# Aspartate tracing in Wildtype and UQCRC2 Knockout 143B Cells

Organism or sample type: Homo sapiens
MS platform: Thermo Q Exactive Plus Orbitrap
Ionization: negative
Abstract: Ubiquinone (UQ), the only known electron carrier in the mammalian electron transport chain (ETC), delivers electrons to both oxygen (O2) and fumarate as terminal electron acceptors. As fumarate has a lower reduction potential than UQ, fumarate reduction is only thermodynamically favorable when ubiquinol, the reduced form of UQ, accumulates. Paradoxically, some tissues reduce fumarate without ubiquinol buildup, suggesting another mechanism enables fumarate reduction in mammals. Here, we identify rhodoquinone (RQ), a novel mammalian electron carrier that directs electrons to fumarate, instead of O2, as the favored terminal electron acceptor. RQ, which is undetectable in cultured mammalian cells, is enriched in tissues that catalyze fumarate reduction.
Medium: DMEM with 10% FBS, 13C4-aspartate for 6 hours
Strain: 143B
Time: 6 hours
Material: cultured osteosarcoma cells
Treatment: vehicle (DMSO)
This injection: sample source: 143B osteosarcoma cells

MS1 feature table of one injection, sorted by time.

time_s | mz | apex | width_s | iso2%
577 | 78.965 | 3.0e4 | 16 | -
577 | 93.036 | 2.6e4 | 10 | -
577 | 92.928 | 2.5e4 | 12 | -
579 | 154.997 | 5.1e4 | 13 | -
579 | 272.883 | 4.7e4 | 13 | -
579 | 148.023 | 3.1e4 | 9 | -
579 | 347.039 | 3.1e4 | 16 | -
579 | 336.062 | 3.0e4 | 9 | -
579 | 246.073 | 2.3e4 | 9 | -
579 | 306.989 | 4.5e4 | 12 | -
580 | 219.061 | 8.0e4 | 9 | -
580 | 195.905 | 5.7e4 | 17 | -
580 | 203.019 | 5.0e4 | 29 | -
580 | 270.968 | 4.3e4 | 10 | -
580 | 268.916 | 4.3e4 | 6 | -
580 | 384.966 | 4.3e4 | 4 | -
580 | 176.941 | 3.3e4 | 6 | -
580 | 143.034 | 3.2e4 | 16 | -
580 | 117.074 | 2.9e4 | 6 | -
580 | 152.071 | 2.6e4 | 13 | -
581 | 536.096 | 4.3e4 | 6 | -
581 | 276.895 | 2.8e4 | 6 | -
582 | 189.003 | 1.5e5 | 9 | -
582 | 234.913 | 1.3e5 | 4 | -
582 | 252.924 | 6.3e4 | 4 | -
582 | 399.009 | 6.0e4 | 6 | -
582 | 328.937 | 4.6e4 | 6 | -
582 | 312.891 | 4.0e4 | 4 | -
582 | 118.950 | 4.0e4 | 12 | -
582 | 426.035 | 3.6e4 | 8 | -
582 | 138.979 | 3.1e4 | 13 | -
582 | 348.971 | 2.8e4 | 9 | -
582 | 446.009 | 2.8e4 | 7 | -
582 | 191.107 | 2.4e4 | 26 | -
582 | 294.880 | 2.3e4 | 4 | -
582 | 274.872 | 5.0e4 | 5 | -
582 | 459.031 | 5.0e4 | 6 | -
582 | 386.955 | 4.6e4 | 5 | -
582 | 238.898 | 3.6e4 | 7 | -
582 | 326.934 | 2.9e4 | 6 | -
582 | 555.203 | 2.7e4 | 4 | -
582 | 284.947 | 2.7e4 | 5 | -
582 | 541.187 | 2.3e4 | 6 | -
582 | 544.910 | 2.2e4 | 6 | -
583 | 314.880 | 1.0e5 | 6 | -
583 | 404.053 | 9.0e4 | 10 | -
583 | 319.037 | 8.2e4 | 17 | -
583 | 216.915 | 7.0e4 | 13 | -
583 | 296.869 | 5.9e4 | 6 | -
583 | 356.861 | 5.2e4 | 6 | -
583 | 280.035 | 4.0e4 | 16 | -
583 | 260.024 | 3.6e4 | 12 | -
583 | 350.934 | 3.6e4 | 7 | -
583 | 156.138 | 3.2e4 | 10 | -
583 | 256.910 | 2.7e4 | 6 | -
583 | 142.094 | 2.4e4 | 9 | -
584 | 308.057 | 1.5e5 | 103 | -
584 | 314.893 | 8.5e4 | 10 | 12
584 | 434.851 | 7.5e4 | 10 | -
585 | 552.803 | 7.3e4 | 10 | 16
585 | 394.846 | 6.5e4 | 7 | -
585 | 194.899 | 4.8e4 | 15 | -
585 | 287.995 | 4.4e4 | 13 | -
585 | 270.038 | 3.4e4 | 17 | -
585 | 406.034 | 3.3e4 | 46 | -
585 | 376.835 | 2.6e4 | 9 | -
585 | 126.091 | 2.6e4 | 19 | -
585 | 251.201 | 2.3e4 | 4 | -
585 | 237.134 | 2.2e4 | 7 | -
586 | 198.917 | 1.4e5 | 73 | -
586 | 96.965 | 1.1e5 | 6 | -
586 | 181.086 | 3.7e4 | 41 | -
586 | 100.039 | 3.4e4 | 13 | -
586 | 255.912 | 3.3e4 | 6 | -
586 | 144.074 | 3.3e4 | 6 | -
586 | 187.107 | 3.2e4 | 7 | -
586 | 149.008 | 2.3e4 | 15 | -
586 | 140.034 | 2.2e4 | 7 | -
586 | 322.044 | 2.7e4 | 16 | -
586 | 448.815 | 2.4e4 | 20 | -
588 | 83.024 | 1.3e5 | 6 | -
588 | 534.804 | 9.3e4 | 23 | -
588 | 480.982 | 6.8e4 | 11 | -
588 | 474.812 | 6.5e4 | 30 | -
588 | 81.044 | 6.4e4 | 6 | -
588 | 96.963 | 4.5e4 | 15 | -
588 | 137.034 | 4.3e4 | 6 | -
588 | 447.817 | 3.8e4 | 23 | -
588 | 448.911 | 3.8e4 | 9 | -
588 | 376.952 | 3.5e4 | 19 | -
588 | 202.072 | 3.3e4 | 7 | -
588 | 356.999 | 8.2e4 | 21 | -
588 | 414.867 | 5.1e4 | 8 | -
588 | 597.912 | 2.3e4 | 23 | -
589 | 135.944 | 1.5e5 | 35 | -
589 | 80.962 | 1.3e5 | 14 | -
589 | 133.990 | 8.3e4 | 121 | -
589 | 137.939 | 7.5e4 | 29 | -
589 | 194.955 | 5.8e4 | 12 | -
589 | 514.824 | 5.7e4 | 16 | -
589 | 586.854 | 5.6e4 | 13 | -
589 | 96.937 | 5.2e4 | 12 | -
589 | 156.102 | 4.5e4 | 30 | -
589 | 232.902 | 4.3e4 | 68 | -
589 | 105.033 | 3.6e4 | 51 | -
589 | 452.801 | 3.4e4 | 28 | -
589 | 684.830 | 2.4e4 | 9 | -
589 | 652.756 | 9.4e4 | 16 | 19
589 | 276.980 | 7.4e4 | 17 | -
589 | 478.921 | 2.9e4 | 19 | -
591 | 412.882 | 1.6e5 | 26 | -
591 | 196.950 | 1.5e5 | 19 | -
591 | 488.877 | 1.3e5 | 13 | -
591 | 178.939 | 1.1e5 | 17 | -
591 | 222.063 | 8.7e4 | 17 | -
591 | 157.115 | 7.2e4 | 29 | -
591 | 634.745 | 6.1e4 | 8 | -
591 | 732.723 | 4.4e4 | 10 | -
591 | 223.055 | 4.1e4 | 19 | -
591 | 134.027 | 4.0e4 | 14 | -
591 | 278.975 | 4.0e4 | 13 | -
591 | 135.970 | 3.4e4 | 51 | -
591 | 388.821 | 3.1e4 | 6 | -
591 | 398.886 | 2.8e4 | 19 | -
591 | 413.870 | 5.8e4 | 31 | -
591 | 510.860 | 3.2e4 | 22 | -
592 | 78.955 | 1.3e5 | 7 | -
592 | 125.899 | 8.2e4 | 13 | -
592 | 374.956 | 7.9e4 | 14 | -
592 | 330.879 | 7.7e4 | 27 | -
592 | 513.822 | 7.0e4 | 14 | -
592 | 150.979 | 6.4e4 | 19 | -
592 | 78.954 | 6.0e4 | 7 | -
592 | 215.128 | 4.9e4 | 29 | -
592 | 84.008 | 4.4e4 | 13 | -
592 | 475.989 | 4.2e4 | 29 | -
592 | 78.981 | 3.9e4 | 12 | -
592 | 294.927 | 3.9e4 | 13 | -
592 | 157.131 | 3.8e4 | 7 | -
592 | 126.055 | 3.5e4 | 20 | -
593 | 78.960 | 9.5e4 | 10 | -
593 | 83.024 | 8.0e4 | 10 | -
593 | 416.850 | 7.3e4 | 13 | -
593 | 91.029 | 6.9e4 | 7 | -
593 | 232.989 | 6.5e4 | 16 | -
593 | 95.024 | 4.8e4 | 35 | -
593 | 78.950 | 4.6e4 | 12 | -
593 | 78.965 | 4.5e4 | 10 | -
593 | 132.945 | 3.6e4 | 12 | -
593 | 504.011 | 3.5e4 | 33 | -
593 | 82.040 | 3.2e4 | 9 | -
593 | 184.097 | 2.7e4 | 15 | -
593 | 156.138 | 2.6e4 | 9 | -
594 | 554.779 | 8.1e4 | 19 | -
594 | 298.858 | 6.1e4 | 14 | -
594 | 632.769 | 5.9e4 | 19 | -
594 | 428.856 | 4.0e4 | 26 | -
595 | 96.965 | 1.4e5 | 9 | -
595 | 472.933 | 6.0e4 | 17 | -
595 | 103.002 | 5.9e4 | 14 | -
595 | 388.890 | 4.5e4 | 16 | -
595 | 364.944 | 4.0e4 | 20 | -
595 | 99.044 | 3.8e4 | 9 | -
595 | 137.034 | 3.7e4 | 7 | -
595 | 186.157 | 3.5e4 | 9 | -
595 | 120.044 | 3.0e4 | 10 | -
595 | 117.074 | 2.6e4 | 6 | -
595 | 436.827 | 1.8e5 | 23 | -
595 | 296.894 | 2.9e4 | 34 | -
595 | 426.818 | 2.8e4 | 12 | -
596 | 133.007 | 1.3e5 | 16 | -
596 | 157.116 | 7.1e4 | 22 | -
596 | 133.005 | 5.0e4 | 14 | -
596 | 117.007 | 4.7e4 | 17 | -
596 | 169.993 | 3.9e4 | 16 | -
596 | 570.910 | 3.9e4 | 21 | -
596 | 165.055 | 3.3e4 | 10 | -
596 | 234.985 | 2.5e4 | 19 | -
598 | 474.929 | 3.0e4 | 19 | -
598 | 127.050 | 2.4e4 | 9 | -
599 | 127.075 | 1.4e5 | 331 | -
599 | 510.844 | 6.1e4 | 26 | -
599 | 108.020 | 5.1e4 | 29 | -
599 | 88.003 | 4.7e4 | 81 | -
599 | 446.820 | 4.3e4 | 23 | -
599 | 90.026 | 3.6e4 | 16 | -
599 | 136.995 | 3.2e4 | 20 | -
599 | 550.778 | 3.0e4 | 25 | -
601 | 125.899 | 1.0e5 | 12 | -
601 | 233.191 | 3.4e4 | 63 | -
601 | 97.148 | 2.6e4 | 7 | -
601 | 166.050 | 2.3e4 | 10 | -
601 | 576.760 | 3.0e4 | 25 | -
602 | 132.963 | 6.0e4 | 12 | -
602 | 261.028 | 5.3e4 | 22 | -
602 | 120.055 | 4.7e4 | 16 | -
602 | 331.947 | 4.7e4 | 15 | -
602 | 130.050 | 4.6e4 | 12 | -
602 | 143.034 | 4.2e4 | 9 | -
602 | 126.055 | 4.1e4 | 17 | -
602 | 152.070 | 3.1e4 | 9 | -
602 | 237.134 | 3.0e4 | 19 | -
602 | 130.058 | 2.9e4 | 6 | -
602 | 134.035 | 2.6e4 | 6 | -
604 | 72.992 | 1.3e5 | 20 | -
604 | 117.009 | 8.6e4 | 15 | -
604 | 279.035 | 6.6e4 | 12 | -
604 | 118.012 | 5.9e4 | 16 | -
604 | 92.033 | 5.3e4 | 16 | -
604 | 338.988 | 4.9e4 | 22 | -
604 | 532.827 | 4.6e4 | 57 | -
604 | 254.936 | 3.3e4 | 22 | -
604 | 156.065 | 2.8e4 | 6 | -
604 | 310.998 | 2.4e4 | 6 | -
604 | 496.185 | 2.3e4 | 16 | -
604 | 242.990 | 2.2e4 | 10 | -
604 | 481.166 | 4.0e4 | 22 | -
605 | 80.964 | 1.3e5 | 46 | -
605 | 114.935 | 6.3e4 | 42 | -
605 | 163.024 | 4.7e4 | 22 | -
605 | 158.081 | 4.4e4 | 16 | -
605 | 100.039 | 3.7e4 | 10 | -
605 | 274.025 | 6.2e4 | 14 | -
605 | 454.838 | 4.1e4 | 35 | -
605 | 476.806 | 2.3e4 | 17 | -
606 | 238.976 | 1.4e5 | 16 | -
606 | 723.911 | 7.5e4 | 25 | -
606 | 625.934 | 7.0e4 | 26 | -
606 | 110.999 | 5.9e4 | 145 | -
606 | 140.070 | 4.3e4 | 25 | -
606 | 434.864 | 3.7e4 | 59 | -
606 | 290.981 | 3.4e4 | 10 | -
606 | 167.057 | 3.3e4 | 10 | -
606 | 603.965 | 2.8e4 | 22 | -
606 | 186.157 | 2.6e4 | 6 | -
607 | 495.182 | 4.4e4 | 26 | -
608 | 263.475 | 8.6e4 | 13 | -
608 | 437.176 | 8.0e4 | 25 | -
608 | 157.115 | 7.0e4 | 12 | -
608 | 133.063 | 5.1e4 | 22 | -
608 | 308.992 | 3.8e4 | 10 | -
608 | 274.141 | 3.8e4 | 17 | -
608 | 363.125 | 3.7e4 | 22 | -
608 | 252.973 | 3.0e4 | 10 | -
608 | 308.098 | 2.9e4 | 17 | -
608 | 144.065 | 2.7e4 | 19 | -
608 | 156.110 | 2.2e4 | 6 | -
608 | 409.145 | 1.2e5 | 29 | -
609 | 141.018 | 5.4e4 | 26 | -
609 | 164.071 | 4.5e4 | 28 | -
609 | 156.102 | 4.5e4 | 57 | -
609 | 387.010 | 4.4e4 | 10 | -
609 | 237.980 | 4.4e4 | 14 | -
609 | 127.002 | 4.4e4 | 17 | -
609 | 320.067 | 4.3e4 | 11 | -
609 | 132.963 | 3.9e4 | 7 | -
609 | 386.969 | 3.9e4 | 10 | -
609 | 164.115 | 3.5e4 | 19 | -
609 | 545.968 | 3.1e4 | 29 | -
609 | 156.065 | 2.8e4 | 7 | -
609 | 164.985 | 2.6e4 | 6 | -
609 | 132.867 | 2.6e4 | 6 | -
609 | 168.049 | 2.5e4 | 6 | -
610 | 321.063 | 1.1e5 | 12 | -
610 | 529.955 | 3.7e4 | 23 | -
610 | 316.954 | 3.1e4 | 16 | -
611 | 189.003 | 1.8e5 | 19 | -
611 | 423.161 | 1.5e5 | 26 | -
611 | 99.007 | 5.3e4 | 60 | -
611 | 219.035 | 4.9e4 | 19 | -
611 | 114.055 | 4.0e4 | 93 | -
611 | 219.014 | 3.8e4 | 15 | -
611 | 309.174 | 2.5e4 | 30 | -
611 | 237.902 | 3.9e4 | 23 | -
611 | 327.180 | 2.9e4 | 30 | -
612 | 197.894 | 1.2e5 | 55 | -
612 | 139.006 | 1.2e5 | 26 | -
612 | 125.899 | 8.0e4 | 7 | -
612 | 299.015 | 7.9e4 | 16 | -
612 | 395.129 | 4.9e4 | 19 | -
612 | 379.955 | 4.9e4 | 16 | -
612 | 501.878 | 4.5e4 | 16 | -
612 | 255.912 | 4.3e4 | 19 | -
612 | 150.001 | 4.3e4 | 161 | -
612 | 187.107 | 2.7e4 | 6 | -
612 | 308.923 | 2.7e4 | 16 | -
612 | 305.924 | 2.5e4 | 16 | -
612 | 290.036 | 2.3e4 | 15 | -
613 | 281.978 | 1.7e5 | 17 | -
614 | 203.067 | 1.0e5 | 16 | -
614 | 401.937 | 6.4e4 | 17 | -
614 | 179.883 | 5.6e4 | 48 | -
614 | 499.901 | 5.3e4 | 17 | -
614 | 136.996 | 3.5e4 | 58 | -
614 | 211.170 | 3.4e4 | 22 | -
614 | 156.935 | 3.4e4 | 10 | -
614 | 105.054 | 3.3e4 | 12 | -
614 | 203.019 | 2.8e4 | 9 | -
614 | 303.948 | 2.7e4 | 17 | -
614 | 299.002 | 2.5e4 | 16 | -
614 | 325.076 | 2.2e4 | 9 | -
614 | 277.033 | 1.5e5 | 13 | -
614 | 284.062 | 2.2e4 | 83 | -
615 | 326.187 | 1.1e5 | 30 | -
615 | 74.023 | 1.0e5 | 19 | -
615 | 535.037 | 8.1e4 | 15 | -
615 | 157.116 | 7.4e4 | 10 | -
615 | 491.085 | 3.5e4 | 17 | -
615 | 236.096 | 3.4e4 | 20 | -
615 | 421.911 | 3.3e4 | 17 | -
615 | 205.983 | 2.6e4 | 6 | -
615 | 157.131 | 2.4e4 | 7 | -
615 | 314.880 | 1.3e5 | 28 | -
615 | 323.934 | 2.9e4 | 16 | -
615 | 313.164 | 2.3e4 | 44 | -
617 | 132.055 | 1.4e5 | 12 | -
617 | 303.960 | 7.7e4 | 19 | -
617 | 272.000 | 7.4e4 | 15 | -
617 | 110.974 | 6.9e4 | 44 | -
617 | 369.010 | 5.3e4 | 12 | -
617 | 123.055 | 4.7e4 | 38 | -
617 | 278.981 | 4.1e4 | 12 | -
617 | 323.028 | 3.1e4 | 16 | -
617 | 153.055 | 3.1e4 | 49 | -
617 | 256.910 | 2.8e4 | 19 | -
617 | 406.005 | 2.9e4 | 19 | -
618 | 282.020 | 5.9e4 | 15 | -
618 | 108.020 | 4.4e4 | 7 | -
618 | 116.034 | 3.5e4 | 19 | -
618 | 158.128 | 3.5e4 | 9 | -
618 | 133.065 | 3.4e4 | 33 | -
618 | 201.037 | 3.0e4 | 6 | -
618 | 317.099 | 2.6e4 | 15 | -
618 | 99.080 | 2.6e4 | 19 | -
618 | 401.924 | 3.1e4 | 19 | -
620 | 289.115 | 7.9e4 | 13 | -
620 | 194.900 | 5.8e4 | 36 | -
620 | 226.996 | 5.3e4 | 13 | -
620 | 133.086 | 4.6e4 | 26 | -
620 | 197.154 | 4.3e4 | 176 | -
620 | 341.945 | 4.1e4 | 15 | -
620 | 403.998 | 3.2e4 | 19 | -
620 | 472.836 | 2.7e4 | 54 | -
620 | 261.979 | 2.3e4 | 13 | -
620 | 132.867 | 2.3e4 | 9 | -
621 | 149.008 | 1.5e5 | 17 | -
621 | 296.869 | 7.2e4 | 26 | -
621 | 685.007 | 6.3e4 | 17 | -
621 | 150.055 | 2.6e4 | 7 | -
621 | 164.107 | 2.3e4 | 9 | -
621 | 587.030 | 4.2e4 | 17 | -
622 | 157.128 | 7.7e4 | 84 | -
622 | 91.029 | 5.6e4 | 16 | -
622 | 120.055 | 4.9e4 | 17 | -
622 | 354.838 | 2.8e4 | 23 | -
622 | 78.965 | 2.8e4 | 12 | -
622 | 139.039 | 2.7e4 | 12 | -
622 | 782.978 | 2.5e4 | 7 | -
622 | 99.019 | 2.3e4 | 10 | -
624 | 125.899 | 9.2e4 | 10 | -
624 | 157.128 | 8.6e4 | 294 | -
624 | 152.985 | 6.5e4 | 19 | -
624 | 157.115 | 5.9e4 | 7 | -
624 | 186.157 | 3.4e4 | 9 | -
625 | 319.043 | 8.1e4 | 17 | -
625 | 184.097 | 3.5e4 | 41 | -
626 | 284.911 | 2.6e4 | 31 | -
627 | 362.050 | 7.0e4 | 14 | -
627 | 193.064 | 4.6e4 | 17 | -
627 | 476.822 | 2.3e4 | 25 | -
628 | 296.882 | 4.0e4 | 68 | -
628 | 156.138 | 3.1e4 | 38 | -
628 | 262.963 | 3.0e4 | 12 | -
628 | 170.089 | 2.4e4 | 7 | -
630 | 349.054 | 1.1e5 | 16 | -
630 | 125.899 | 9.1e4 | 9 | -
630 | 214.070 | 5.9e4 | 155 | -
630 | 163.061 | 4.6e4 | 33 | -
630 | 219.014 | 2.9e4 | 34 | -
630 | 481.000 | 2.4e4 | 15 | -
631 | 157.116 | 7.4e4 | 23 | -
631 | 356.861 | 5.9e4 | 52 | -
631 | 108.020 | 4.5e4 | 12 | -
631 | 307.096 | 3.3e4 | 16 | -
631 | 426.035 | 2.9e4 | 54 | -
631 | 113.034 | 2.7e4 | 10 | -
631 | 306.093 | 2.7e4 | 7 | -
631 | 111.080 | 2.3e4 | 6 | -
631 | 356.999 | 5.5e4 | 13 | -
631 | 601.244 | 3.4e4 | 16 | -
633 | 80.964 | 1.0e5 | 9 | -
633 | 443.016 | 8.6e4 | 15 | -
633 | 461.027 | 2.9e4 | 15 | -
633 | 569.238 | 3.3e4 | 17 | -
634 | 83.024 | 1.4e5 | 6 | -
634 | 629.275 | 8.9e4 | 15 | 11
634 | 136.042 | 7.7e4 | 17 | -
634 | 179.049 | 5.8e4 | 15 | -
634 | 92.024 | 5.2e4 | 19 | -
634 | 121.051 | 4.9e4 | 6 | -
